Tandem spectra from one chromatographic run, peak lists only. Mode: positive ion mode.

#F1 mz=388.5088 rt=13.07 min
mz:121.0328 ab:4
mz:133.0130 ab:5
mz:149.0231 ab:100
mz:150.0320 ab:4
mz:167.0352 ab:13
mz:190.0390 ab:4
mz:223.0636 ab:6
mz:225.0393 ab:5
mz:240.9904 ab:4
mz:327.0790 ab:18

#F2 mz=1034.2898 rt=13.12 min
mz:170.9982 ab:4
mz:301.1150 ab:6
mz:413.1786 ab:10
mz:413.2646 ab:100
mz:414.2625 ab:36
mz:540.0095 ab:4
mz:644.0343 ab:4

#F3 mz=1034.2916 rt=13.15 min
mz:253.2101 ab:4
mz:301.1413 ab:20
mz:376.1475 ab:4
mz:413.2633 ab:100
mz:414.2623 ab:37
mz:644.0301 ab:7

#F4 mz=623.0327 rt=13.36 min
mz:269.9404 ab:6
mz:287.9482 ab:6
mz:289.9436 ab:8
mz:331.9525 ab:13
mz:351.9584 ab:8
mz:373.9644 ab:6
mz:393.9704 ab:22
mz:395.9646 ab:6
mz:413.9773 ab:13
mz:415.9699 ab:15
mz:455.9894 ab:22
mz:457.9807 ab:10
mz:475.9924 ab:27
mz:477.9902 ab:41
mz:540.0061 ab:100
mz:541.0074 ab:12
mz:558.0172 ab:32
mz:623.0328 ab:89

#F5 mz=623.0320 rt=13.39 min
mz:287.9479 ab:5
mz:289.9434 ab:8
mz:331.9531 ab:12
mz:351.9598 ab:9
mz:353.9532 ab:6
mz:373.9644 ab:4
mz:393.9688 ab:22
mz:413.9734 ab:16
mz:415.9724 ab:16
mz:455.9881 ab:20
mz:457.9845 ab:6
mz:475.9952 ab:23
mz:477.9898 ab:44
mz:478.9830 ab:5
mz:540.0057 ab:100
mz:541.0092 ab:13
mz:558.0161 ab:30
mz:623.0323 ab:96

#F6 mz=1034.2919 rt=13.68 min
mz:170.9679 ab:4
mz:171.0045 ab:7
mz:301.1440 ab:13
mz:413.2696 ab:100
mz:414.2632 ab:28
mz:415.2796 ab:4

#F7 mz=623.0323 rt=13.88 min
mz:125.9915 ab:5
mz:287.9470 ab:5
mz:289.9446 ab:7
mz:331.9532 ab:13
mz:351.9589 ab:10
mz:353.9511 ab:7
mz:393.9687 ab:22
mz:413.9768 ab:14
mz:415.9752 ab:13
mz:455.9869 ab:22
mz:457.9826 ab:8
mz:475.9904 ab:26
mz:477.9883 ab:44
mz:540.0071 ab:100
mz:541.0077 ab:12
mz:558.0221 ab:32
mz:559.0218 ab:5
mz:623.0319 ab:94

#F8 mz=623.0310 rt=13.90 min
mz:125.9917 ab:7
mz:287.9478 ab:6
mz:289.9402 ab:7
mz:331.9509 ab:12
mz:351.9590 ab:9
mz:393.9697 ab:21
mz:395.9652 ab:5
mz:413.9761 ab:15
mz:415.9679 ab:12
mz:455.9886 ab:18
mz:457.9850 ab:7
mz:475.9940 ab:20
mz:477.9898 ab:40
mz:478.9951 ab:6
mz:540.0072 ab:100
mz:541.0101 ab:12
mz:558.0185 ab:33
mz:623.0319 ab:96

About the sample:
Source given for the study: animalia
Instrument: maXis
Preparation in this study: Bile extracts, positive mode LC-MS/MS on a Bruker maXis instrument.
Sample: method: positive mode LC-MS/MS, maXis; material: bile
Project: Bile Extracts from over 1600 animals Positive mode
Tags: Bile Acids, Animals, Bile Salts
MassIVE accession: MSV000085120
